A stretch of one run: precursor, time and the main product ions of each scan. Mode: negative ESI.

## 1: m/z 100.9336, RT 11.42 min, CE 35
83.9304 | 58
100.9330 | 100

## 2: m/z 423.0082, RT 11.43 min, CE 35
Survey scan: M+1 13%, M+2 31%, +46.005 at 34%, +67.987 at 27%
92.9953 | 9
112.9850 | 6
116.9953 | 9
154.9922 | 6
195.0055 | 7
202.9924 | 6
211.0000 | 5
214.9926 | 6
215.0119 | 9
228.9886 | 15
235.0182 | 6
248.9949 | 15
250.9935 | 7
255.0055 | 6
274.9935 | 5
276.9891 | 5
278.9854 | 100
298.9922 | 59
314.9867 | 7
318.9985 | 21
361.3468 | 6
405.3375 | 12

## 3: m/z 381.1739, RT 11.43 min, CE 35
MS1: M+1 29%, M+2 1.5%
84.9382 | 23
85.9384 | 13
99.9253 | 21
100.9254 | 10
100.9331 | 33
101.9332 | 19
116.9279 | 100
117.9281 | 58
118.9263 | 4
238.9930 | 3

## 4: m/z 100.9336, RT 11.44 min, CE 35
57.0343 | 3
83.9303 | 6
84.9305 | 100

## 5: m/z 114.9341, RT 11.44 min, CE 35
97.9307 | 100
114.9334 | 60

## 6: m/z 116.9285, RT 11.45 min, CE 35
99.9252 | 100
100.9252 | 3
116.9278 | 64

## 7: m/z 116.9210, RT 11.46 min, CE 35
99.9252 | 100
100.9253 | 5

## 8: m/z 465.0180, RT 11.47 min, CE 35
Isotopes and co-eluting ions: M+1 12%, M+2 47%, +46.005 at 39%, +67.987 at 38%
112.9849 | 17
170.9865 | 16
214.9920 | 21
216.9885 | 17
228.9888 | 14
234.9979 | 21
241.0072 | 18
250.9926 | 14
252.9885 | 82
255.0041 | 26
261.0135 | 29
266.9854 | 13
270.9987 | 13
272.9944 | 62
276.9888 | 13
280.9829 | 73
281.0192 | 27
290.9850 | 15
293.0012 | 14
300.9894 | 100
320.9955 | 56
341.0023 | 36

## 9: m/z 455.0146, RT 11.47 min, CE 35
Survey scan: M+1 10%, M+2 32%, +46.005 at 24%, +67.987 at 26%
68.9954 | 5
92.9952 | 6
112.9851 | 8
116.9281 | 5
146.9873 | 6
204.9891 | 6
214.9928 | 6
240.9888 | 20
246.9990 | 5
262.9926 | 5
266.9863 | 6
268.9830 | 6
278.9861 | 5
281.0012 | 5
282.9991 | 5
290.9857 | 100
310.9923 | 45
326.9870 | 5
330.9985 | 26
351.0046 | 6
354.9805 | 5
374.9874 | 5

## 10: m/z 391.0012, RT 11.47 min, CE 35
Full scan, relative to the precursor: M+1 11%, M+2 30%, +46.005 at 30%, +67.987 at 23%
68.9953 | 7
92.9952 | 5
112.9849 | 8
116.9953 | 11
128.9962 | 6
146.9869 | 5
178.9922 | 5
183.0058 | 5
186.9995 | 4
190.9920 | 4
216.9886 | 33
222.9993 | 5
238.9932 | 5
244.9839 | 8
246.9988 | 4
262.9931 | 5
264.9891 | 7
266.9856 | 100
286.9919 | 34
302.9861 | 6
306.9990 | 7
330.9801 | 5

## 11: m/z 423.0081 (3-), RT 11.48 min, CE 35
248.9948 | 10
276.9891 | 4
278.9850 | 100
279.9882 | 4
296.9960 | 4
298.9916 | 99
314.9858 | 6
316.9826 | 4
318.9979 | 47
322.9746 | 4
322.9932 | 5
334.9928 | 4
339.0041 | 19
342.9803 | 15
343.0003 | 4
359.0110 | 4
361.3461 | 4
362.9865 | 16
382.9927 | 13
402.9996 | 15
405.3364 | 10
423.0064 | 28

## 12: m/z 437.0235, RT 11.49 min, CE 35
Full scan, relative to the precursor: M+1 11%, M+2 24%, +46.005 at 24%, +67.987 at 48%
68.9954 | 13
108.9902 | 7
112.9851 | 11
116.9954 | 7
154.9920 | 6
166.9923 | 6
170.9868 | 8
186.9982 | 6
192.9891 | 8
204.9892 | 10
216.9886 | 18
222.9985 | 6
240.9891 | 6
252.9888 | 69
266.9856 | 28
272.9948 | 100
288.9893 | 8
290.9859 | 8
293.0014 | 47
313.0078 | 25
316.9845 | 7
336.9902 | 6

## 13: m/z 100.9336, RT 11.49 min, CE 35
83.9303 | 64
100.9330 | 100

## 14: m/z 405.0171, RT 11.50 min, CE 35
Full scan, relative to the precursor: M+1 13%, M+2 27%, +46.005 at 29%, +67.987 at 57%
68.9953 | 8
92.9952 | 12
108.9900 | 9
112.9849 | 7
116.9280 | 7
130.9919 | 6
154.9918 | 8
170.9867 | 6
192.9884 | 7
204.9883 | 11
216.9885 | 7
228.9886 | 6
231.0039 | 6
233.0022 | 6
240.9883 | 100
254.9853 | 24
260.9944 | 84
276.9891 | 7
278.9853 | 8
281.0005 | 62
301.0071 | 14
324.9900 | 6

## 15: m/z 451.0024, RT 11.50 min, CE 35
68.9953 | 20
92.9952 | 24
116.9952 | 18
170.9867 | 18
178.9920 | 19
186.9981 | 21
190.9922 | 23
204.9883 | 18
210.9982 | 18
216.9886 | 21
226.9921 | 21
240.9883 | 89
246.9978 | 69
256.9831 | 19
260.9947 | 25
267.0038 | 86
278.9847 | 60
287.0100 | 64
306.9799 | 100
307.0168 | 32
326.9861 | 46
346.9924 | 20

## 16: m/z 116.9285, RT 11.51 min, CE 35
73.0290 | 3
99.9252 | 100
100.9253 | 5
116.9279 | 53

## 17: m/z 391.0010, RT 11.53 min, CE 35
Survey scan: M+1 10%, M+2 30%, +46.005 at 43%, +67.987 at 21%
68.9953 | 4
92.9953 | 7
112.9850 | 5
116.9952 | 11
120.9901 | 4
128.9960 | 4
178.9921 | 7
214.9929 | 4
216.9887 | 35
218.9870 | 4
222.9986 | 6
234.9988 | 4
238.9929 | 4
242.9863 | 5
244.9843 | 5
264.9895 | 6
266.9855 | 100
286.9919 | 30
290.9873 | 4
302.9860 | 6
306.9983 | 7
330.9803 | 5

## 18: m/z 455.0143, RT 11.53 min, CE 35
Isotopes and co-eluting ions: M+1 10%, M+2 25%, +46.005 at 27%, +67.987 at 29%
68.9953 | 6
92.9952 | 7
94.9945 | 4
108.9899 | 7
112.9850 | 7
170.9869 | 5
186.9989 | 5
204.9889 | 7
216.9887 | 6
240.9889 | 17
242.9867 | 5
246.9985 | 6
260.9947 | 6
262.9932 | 6
266.9865 | 6
281.0011 | 6
282.9990 | 6
288.9898 | 5
290.9857 | 100
310.9921 | 48
330.9984 | 31
351.0040 | 8

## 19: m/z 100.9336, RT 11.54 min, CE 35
83.9303 | 67
100.9330 | 100

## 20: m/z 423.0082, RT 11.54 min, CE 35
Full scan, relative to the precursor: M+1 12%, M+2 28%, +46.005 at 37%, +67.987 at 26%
68.9953 | 5
92.9951 | 8
108.9901 | 4
112.9851 | 6
116.9951 | 5
154.9920 | 4
204.9884 | 5
228.9883 | 12
230.9868 | 4
246.9980 | 4
248.9944 | 15
250.9922 | 5
256.9832 | 5
266.9853 | 5
278.9847 | 100
296.9955 | 4
298.9912 | 54
314.9857 | 4
318.9974 | 18
339.0043 | 4
342.9796 | 4
379.3566 | 5

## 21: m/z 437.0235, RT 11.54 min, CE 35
68.9954 | 6
92.9953 | 12
108.9901 | 8
112.9850 | 8
128.9963 | 7
154.9922 | 10
166.9921 | 7
170.9870 | 6
192.9892 | 7
198.9989 | 7
204.9889 | 10
216.9887 | 19
222.9988 | 10
240.9892 | 7
252.9888 | 65
266.9858 | 29
268.9835 | 8
272.9949 | 100
290.9859 | 10
293.0015 | 48
313.0078 | 31
333.0147 | 7

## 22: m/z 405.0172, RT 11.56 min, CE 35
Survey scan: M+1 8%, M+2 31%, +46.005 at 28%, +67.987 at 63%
68.9954 | 8
92.9953 | 18
112.9850 | 9
116.9282 | 6
128.9963 | 7
146.9870 | 7
154.9921 | 8
170.9873 | 7
178.9920 | 6
192.9887 | 11
204.9888 | 12
228.9888 | 8
231.0046 | 7
240.9889 | 100
254.9855 | 30
256.9832 | 6
260.9950 | 93
278.9856 | 12
281.0011 | 76
301.0079 | 17
304.9840 | 6
324.9902 | 8

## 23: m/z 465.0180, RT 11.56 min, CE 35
92.9951 | 19
112.9849 | 17
146.9867 | 21
214.9916 | 22
216.9886 | 22
222.9985 | 16
228.9882 | 26
234.9978 | 25
241.0068 | 17
250.9924 | 22
252.9883 | 79
255.0036 | 25
256.9831 | 16
261.0131 | 29
266.9850 | 16
272.9944 | 62
280.9828 | 81
281.0196 | 23
293.0011 | 15
300.9892 | 100
320.9954 | 65
341.0016 | 37

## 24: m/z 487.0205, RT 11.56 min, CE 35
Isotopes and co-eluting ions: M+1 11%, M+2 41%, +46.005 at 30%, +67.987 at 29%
68.9954 | 8
92.9953 | 7
112.9851 | 10
116.9952 | 7
128.9962 | 6
146.9874 | 6
178.9931 | 8
216.9891 | 9
226.9934 | 7
228.9894 | 9
252.9889 | 13
256.9832 | 7
266.9856 | 10
272.9949 | 11
274.9933 | 7
293.0009 | 7
300.9902 | 7
302.9859 | 100
322.9921 | 80
338.9860 | 7
342.9980 | 39
363.0051 | 17

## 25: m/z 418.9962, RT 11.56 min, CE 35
92.9952 | 22
94.9943 | 14
108.9900 | 17
112.9850 | 18
116.9952 | 16
154.9918 | 28
166.9921 | 16
178.9920 | 25
186.9978 | 20
204.9886 | 18
216.9884 | 32
228.9884 | 100
234.9978 | 41
244.9835 | 20
248.9948 | 34
255.0041 | 70
266.9850 | 70
275.0103 | 35
290.9856 | 15
294.9800 | 57
295.0166 | 14
314.9863 | 24

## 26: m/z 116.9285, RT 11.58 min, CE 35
99.9252 | 100
100.9253 | 5
116.9279 | 55

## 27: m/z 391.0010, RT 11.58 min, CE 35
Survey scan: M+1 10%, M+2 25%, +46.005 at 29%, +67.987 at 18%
68.9953 | 6
108.9900 | 4
112.9851 | 6
116.9953 | 10
128.9962 | 4
132.9902 | 4
146.9872 | 6
154.9924 | 4
202.9926 | 5
203.0116 | 4
214.9926 | 5
216.9886 | 33
218.9869 | 4
238.9933 | 5
244.9836 | 5
262.9926 | 6
264.9897 | 7
266.9855 | 100
286.9920 | 30
290.9871 | 4
302.9856 | 7
306.9986 | 7

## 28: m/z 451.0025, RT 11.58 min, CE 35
68.9953 | 21
92.9952 | 19
112.9849 | 21
170.9866 | 19
190.9925 | 23
204.9884 | 20
210.9983 | 19
216.9882 | 17
226.9918 | 20
228.9884 | 19
240.9885 | 93
246.9978 | 61
256.9835 | 19
260.9943 | 29
267.0039 | 69
278.9848 | 62
287.0101 | 61
298.9914 | 19
306.9799 | 100
307.0168 | 33
326.9865 | 35
346.9921 | 20

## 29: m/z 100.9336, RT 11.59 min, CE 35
83.9303 | 72
100.9330 | 100

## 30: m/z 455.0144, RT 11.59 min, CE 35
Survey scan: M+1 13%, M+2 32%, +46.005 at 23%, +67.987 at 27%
68.9953 | 6
98.9389 | 5
112.9850 | 9
116.9282 | 5
128.9967 | 5
186.9990 | 4
192.9889 | 5
198.9983 | 4
204.9891 | 6
216.9891 | 5
240.9888 | 17
242.9868 | 6
278.9868 | 5
281.0020 | 5
282.9998 | 4
287.0107 | 4
288.9900 | 5
290.9857 | 100
310.9921 | 49
326.9865 | 5
330.9984 | 28
351.0051 | 7

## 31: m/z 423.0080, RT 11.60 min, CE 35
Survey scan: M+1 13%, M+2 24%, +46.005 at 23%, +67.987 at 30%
68.9955 | 4
92.9953 | 8
112.9850 | 5
116.9953 | 7
154.9921 | 4
178.9923 | 4
192.9893 | 4
204.9893 | 5
228.9888 | 10
230.9871 | 4
248.9951 | 14
250.9934 | 5
254.9869 | 4
256.9839 | 7
258.9989 | 4
266.9862 | 4
278.9854 | 100
298.9921 | 48
314.9863 | 5
318.9986 | 14
339.0048 | 5
342.9816 | 5

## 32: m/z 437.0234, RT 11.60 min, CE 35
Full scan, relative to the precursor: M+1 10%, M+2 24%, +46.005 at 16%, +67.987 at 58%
68.9953 | 10
92.9953 | 10
112.9850 | 14
146.9871 | 7
154.9920 | 13
192.9883 | 7
204.9886 | 9
216.9886 | 25
222.9987 | 12
228.9888 | 11
240.9891 | 11
252.9887 | 67
264.9895 | 7
266.9855 | 42
268.9842 | 7
272.9949 | 100
288.9890 | 10
290.9857 | 11
293.0013 | 54
313.0081 | 25
332.9769 | 8
369.1740 | 11

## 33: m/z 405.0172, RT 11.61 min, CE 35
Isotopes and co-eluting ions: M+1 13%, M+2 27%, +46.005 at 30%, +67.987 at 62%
68.9954 | 8
92.9953 | 16
108.9903 | 7
112.9851 | 10
116.9954 | 8
128.9964 | 7
142.9921 | 7
154.9921 | 9
166.9924 | 7
192.9893 | 9
204.9890 | 12
216.9895 | 8
228.9895 | 9
231.0047 | 8
240.9890 | 100
254.9859 | 25
260.9952 | 85
276.9894 | 8
278.9862 | 9
281.0013 | 66
301.0081 | 18
324.9908 | 8

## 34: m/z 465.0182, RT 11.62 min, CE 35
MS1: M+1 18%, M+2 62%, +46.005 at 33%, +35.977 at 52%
108.9901 | 15
112.9849 | 15
116.9953 | 13
170.9866 | 20
178.9924 | 15
204.9886 | 17
214.9922 | 18
216.9886 | 16
228.9888 | 19
234.9978 | 23
241.0072 | 15
252.9884 | 71
255.0042 | 19
261.0131 | 28
272.9943 | 59
280.9830 | 75
281.0191 | 18
293.0013 | 15
300.9895 | 100
320.9956 | 69
340.9813 | 15
341.0020 | 33

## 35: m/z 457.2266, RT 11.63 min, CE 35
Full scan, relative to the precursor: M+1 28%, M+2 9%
100.9330 | 100
101.9332 | 4
116.9279 | 4
172.9539 | 5

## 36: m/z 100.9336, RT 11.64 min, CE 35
83.9303 | 69
100.9330 | 100

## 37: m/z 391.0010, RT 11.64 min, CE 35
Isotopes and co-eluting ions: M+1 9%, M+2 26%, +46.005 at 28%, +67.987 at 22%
68.9954 | 5
92.9953 | 4
112.9851 | 7
116.9952 | 10
128.9962 | 4
132.9907 | 4
178.9931 | 4
214.9927 | 4
216.9888 | 30
218.9868 | 4
222.9988 | 4
238.9934 | 4
244.9844 | 4
254.9872 | 4
262.9932 | 4
264.9897 | 5
266.9856 | 100
286.9920 | 33
302.9856 | 6
306.9997 | 8
330.9811 | 5
350.9864 | 5

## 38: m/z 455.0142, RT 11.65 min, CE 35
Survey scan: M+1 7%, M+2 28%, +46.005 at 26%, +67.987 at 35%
59.0135 | 5
68.9953 | 5
98.9386 | 100
112.9849 | 6
114.9335 | 5
146.9869 | 4
152.9961 | 4
170.9598 | 5
170.9871 | 5
186.9985 | 4
194.9871 | 4
204.9884 | 5
216.9891 | 4
240.9889 | 11
262.9943 | 4
266.9864 | 5
278.9868 | 4
288.9897 | 5
290.9856 | 81
310.9922 | 36
330.9982 | 17
351.0051 | 4

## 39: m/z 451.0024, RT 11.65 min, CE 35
112.9849 | 22
170.9865 | 23
178.9925 | 17
186.9978 | 22
190.9919 | 19
204.9884 | 23
216.9890 | 20
226.9921 | 21
240.9883 | 100
246.9977 | 71
248.9951 | 17
256.9830 | 19
260.9944 | 29
267.0038 | 78
278.9849 | 77
281.0006 | 19
287.0101 | 53
298.9918 | 18
306.9800 | 94
307.0165 | 38
326.9863 | 46
346.9920 | 24

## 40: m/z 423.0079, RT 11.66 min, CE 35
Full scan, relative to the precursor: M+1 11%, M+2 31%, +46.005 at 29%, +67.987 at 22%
68.9953 | 6
92.9954 | 9
112.9851 | 5
116.9951 | 9
128.9963 | 5
192.9886 | 6
204.9899 | 5
226.9928 | 5
228.9892 | 9
234.9988 | 7
248.9949 | 16
250.9931 | 6
252.9898 | 5
254.9873 | 4
256.9838 | 4
266.9860 | 5
278.9855 | 100
298.9921 | 56
314.9866 | 5
318.9984 | 18
342.9808 | 5
362.9869 | 5

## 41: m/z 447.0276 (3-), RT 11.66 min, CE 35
234.9983 | 14
255.0045 | 20
256.9834 | 14
262.9928 | 33
282.9989 | 88
294.9804 | 14
302.9861 | 20
303.0056 | 60
322.9920 | 20
323.0117 | 55
342.9978 | 14
343.0179 | 29
346.9929 | 16
363.0244 | 13
366.9795 | 15
366.9998 | 17
385.3459 | 27
386.9864 | 16
403.3572 | 100
406.9932 | 13
429.3361 | 31
447.0283 | 29

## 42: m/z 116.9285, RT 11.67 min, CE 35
73.0290 | 3
99.9252 | 100
100.9253 | 5
116.9279 | 56

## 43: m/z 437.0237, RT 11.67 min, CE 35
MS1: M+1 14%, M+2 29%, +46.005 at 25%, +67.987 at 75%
68.9953 | 10
92.9953 | 9
96.9595 | 7
108.9902 | 9
112.9850 | 8
128.9962 | 8
154.9920 | 9
178.9919 | 7
182.9871 | 7
192.9890 | 11
204.9889 | 11
216.9888 | 25
222.9982 | 9
240.9892 | 7
252.9889 | 58
266.9856 | 41
268.9840 | 7
272.9950 | 100
290.9862 | 10
293.0014 | 61
313.0081 | 27
369.1740 | 8

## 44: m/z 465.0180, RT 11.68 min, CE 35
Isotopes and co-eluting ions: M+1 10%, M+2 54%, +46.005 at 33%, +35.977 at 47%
92.9951 | 16
108.9901 | 18
112.9851 | 20
146.9869 | 18
170.9865 | 20
178.9921 | 17
204.9884 | 20
214.9917 | 21
228.9886 | 22
234.9981 | 21
241.0075 | 21
252.9884 | 77
255.0040 | 21
261.0133 | 26
272.9945 | 70
280.9829 | 72
281.0198 | 22
290.9855 | 18
293.0011 | 23
300.9894 | 100
320.9957 | 63
341.0016 | 38

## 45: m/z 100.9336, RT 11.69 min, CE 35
83.9304 | 67
100.9330 | 100

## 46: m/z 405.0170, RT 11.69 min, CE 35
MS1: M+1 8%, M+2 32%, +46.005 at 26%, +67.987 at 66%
68.9953 | 10
92.9953 | 14
108.9902 | 9
112.9850 | 11
116.9955 | 8
146.9870 | 7
154.9922 | 10
170.9870 | 7
190.9920 | 9
192.9893 | 10
204.9890 | 13
228.9894 | 8
240.9889 | 100
254.9857 | 25
260.9951 | 88
276.9892 | 9
278.9856 | 13
281.0013 | 67
301.0077 | 18
304.9844 | 8
324.9912 | 9
344.9974 | 8

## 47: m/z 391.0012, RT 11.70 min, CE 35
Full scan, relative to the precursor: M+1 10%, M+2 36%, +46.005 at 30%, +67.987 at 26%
68.9953 | 7
92.9953 | 7
112.9851 | 7
116.9951 | 10
128.9963 | 5
143.0707 | 4
146.9870 | 7
154.9920 | 4
178.9928 | 6
214.9930 | 5
216.9888 | 29
218.9867 | 4
222.9987 | 4
238.9936 | 5
244.9844 | 5
262.9933 | 5
264.9893 | 6
266.9855 | 100
286.9918 | 35
290.9867 | 6
306.9990 | 6
330.9811 | 5

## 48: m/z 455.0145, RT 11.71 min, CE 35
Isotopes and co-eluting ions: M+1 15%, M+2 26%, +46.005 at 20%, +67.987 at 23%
68.9953 | 6
92.9953 | 5
112.9850 | 10
146.9871 | 6
170.9867 | 6
186.9983 | 6
192.9892 | 5
204.9888 | 6
214.9932 | 5
216.9890 | 8
240.9887 | 16
246.9988 | 5
260.9956 | 8
262.9925 | 5
266.9868 | 5
281.0016 | 6
290.9856 | 100
302.9850 | 5
310.9920 | 45
326.9862 | 5
330.9986 | 30
351.0049 | 6

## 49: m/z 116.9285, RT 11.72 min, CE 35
73.0290 | 3
99.9252 | 100
100.9253 | 5
116.9279 | 55

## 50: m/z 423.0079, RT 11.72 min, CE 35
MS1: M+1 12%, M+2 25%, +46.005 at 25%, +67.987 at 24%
68.9952 | 5
92.9952 | 8
112.9850 | 5
116.9952 | 7
180.9897 | 4
192.9889 | 8
202.9917 | 4
204.9890 | 4
226.9925 | 4
228.9888 | 10
230.9874 | 4
248.9951 | 16
256.9834 | 4
274.9935 | 4
276.9898 | 4
278.9854 | 100
279.9888 | 4
298.9919 | 46
302.9862 | 4
314.9862 | 5
318.9984 | 16
342.9808 | 5

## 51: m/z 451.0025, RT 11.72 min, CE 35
92.9952 | 26
112.9849 | 23
154.9918 | 23
170.9867 | 20
186.9982 | 22
190.9922 | 30
204.9886 | 26
210.9980 | 18
216.9884 | 29
226.9922 | 21
228.9885 | 21
240.9884 | 100
246.9978 | 59
260.9947 | 39
267.0039 | 70
278.9849 | 74
287.0100 | 64
298.9915 | 23
306.9800 | 96
307.0165 | 43
326.9862 | 53
346.9924 | 29

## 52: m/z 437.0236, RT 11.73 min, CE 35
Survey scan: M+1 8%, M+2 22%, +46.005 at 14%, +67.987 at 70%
68.9953 | 10
92.9953 | 12
108.9902 | 8
112.9850 | 11
130.9922 | 9
146.9871 | 9
154.9922 | 13
166.9924 | 8
170.9870 | 8
192.9887 | 10
204.9888 | 9
205.1591 | 12
216.9885 | 27
222.9984 | 8
252.9888 | 61
266.9855 | 38
272.9949 | 100
290.9854 | 14
293.0016 | 44
313.0083 | 27
332.9776 | 10
369.1743 | 8

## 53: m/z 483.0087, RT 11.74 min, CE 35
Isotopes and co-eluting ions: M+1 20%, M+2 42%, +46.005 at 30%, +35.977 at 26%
108.9900 | 27
112.9849 | 26
146.9869 | 18
170.9866 | 18
210.9982 | 20
216.9887 | 27
222.9984 | 21
240.9884 | 24
252.9883 | 49
258.9976 | 38
266.9857 | 18
268.9831 | 31
272.9946 | 41
279.0037 | 77
290.9851 | 100
299.0104 | 60
310.9916 | 19
318.9799 | 100
319.0163 | 39
338.9857 | 71
339.0234 | 18
358.9922 | 36

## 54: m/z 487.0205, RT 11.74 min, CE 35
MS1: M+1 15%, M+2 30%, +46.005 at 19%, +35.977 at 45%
92.9953 | 7
94.9944 | 9
112.9850 | 9
204.9883 | 9
216.9891 | 9
252.9886 | 12
266.9853 | 11
272.9942 | 18
274.9925 | 11
278.9861 | 8
290.9860 | 8
293.0013 | 8
298.9934 | 7
300.9887 | 8
302.9852 | 100
314.9851 | 8
316.9825 | 9
322.9914 | 96
323.0130 | 8
338.9846 | 8
342.9974 | 40
363.0038 | 17

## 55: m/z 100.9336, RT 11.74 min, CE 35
83.9304 | 60
100.9330 | 100

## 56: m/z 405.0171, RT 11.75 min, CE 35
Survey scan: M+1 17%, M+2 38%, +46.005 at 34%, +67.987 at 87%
68.9953 | 13
92.9953 | 21
108.9901 | 9
112.9852 | 10
116.9279 | 8
116.9952 | 9
128.9962 | 7
130.9921 | 8
146.9871 | 7
154.9921 | 8
170.9869 | 8
180.9888 | 8
192.9890 | 11
204.9890 | 15
228.9890 | 8
240.9888 | 100
254.9857 | 27
260.9951 | 75
278.9854 | 10
281.0011 | 65
301.0080 | 17
324.9909 | 7

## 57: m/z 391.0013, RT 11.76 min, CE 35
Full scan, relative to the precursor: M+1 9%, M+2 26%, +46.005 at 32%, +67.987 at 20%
68.9954 | 5
92.9953 | 8
94.9945 | 5
112.9850 | 8
116.9954 | 11
128.9960 | 6
142.9922 | 5
146.9869 | 6
152.9960 | 5
178.9927 | 5
180.9893 | 5
214.9924 | 5
216.9885 | 31
218.9868 | 6
238.9932 | 4
264.9894 | 9
266.9855 | 100
286.9919 | 36
302.9862 | 5
306.9986 | 7
330.9807 | 4
350.9872 | 5

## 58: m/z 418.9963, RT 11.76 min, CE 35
92.9952 | 36
108.9900 | 21
112.9849 | 20
116.9951 | 19
146.9868 | 19
154.9919 | 38
170.9866 | 24
178.9919 | 27
186.9983 | 23
198.9983 | 18
204.9884 | 17
214.9920 | 20
216.9884 | 27
228.9883 | 100
234.9978 | 40
244.9829 | 20
248.9949 | 27
255.0040 | 49
266.9850 | 72
275.0101 | 30
294.9799 | 51
314.9860 | 32

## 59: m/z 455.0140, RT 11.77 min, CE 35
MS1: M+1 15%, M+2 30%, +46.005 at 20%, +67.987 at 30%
68.9953 | 5
92.9953 | 7
94.9946 | 4
112.9850 | 10
128.9962 | 5
170.9869 | 5
186.9982 | 6
204.9885 | 4
216.9888 | 5
232.9834 | 5
234.9986 | 4
240.9889 | 17
260.9952 | 5
266.9868 | 5
268.9836 | 6
278.9856 | 5
281.0009 | 4
290.9856 | 100
304.9834 | 4
310.9922 | 47
330.9986 | 26
351.0045 | 6

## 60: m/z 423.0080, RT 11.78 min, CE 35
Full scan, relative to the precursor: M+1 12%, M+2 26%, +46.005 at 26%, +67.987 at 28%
68.9953 | 7
92.9952 | 9
100.9332 | 4
112.9850 | 6
116.9953 | 8
146.9873 | 5
154.9924 | 5
192.9884 | 7
204.9890 | 8
228.9890 | 14
230.9864 | 5
248.9950 | 18
250.9931 | 5
256.9840 | 5
266.9862 | 6
278.9854 | 100
298.9919 | 59
302.9872 | 4
314.9860 | 7
318.9981 | 19
339.0049 | 4
342.9794 | 4

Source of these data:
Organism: Homo sapiens
Acquired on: Thermo Orbitrap Fusion Lumos Tribrid
Study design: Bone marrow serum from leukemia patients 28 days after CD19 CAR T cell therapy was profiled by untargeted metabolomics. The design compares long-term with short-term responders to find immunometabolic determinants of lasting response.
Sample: treatment: CD19 CAR T cell therapy; method: reversed-phase negative; time: day 28 after CAR T infusion; clinical group: leukemia, short-term responder to CD19 CAR T therapy; material: bone marrow serum
Title: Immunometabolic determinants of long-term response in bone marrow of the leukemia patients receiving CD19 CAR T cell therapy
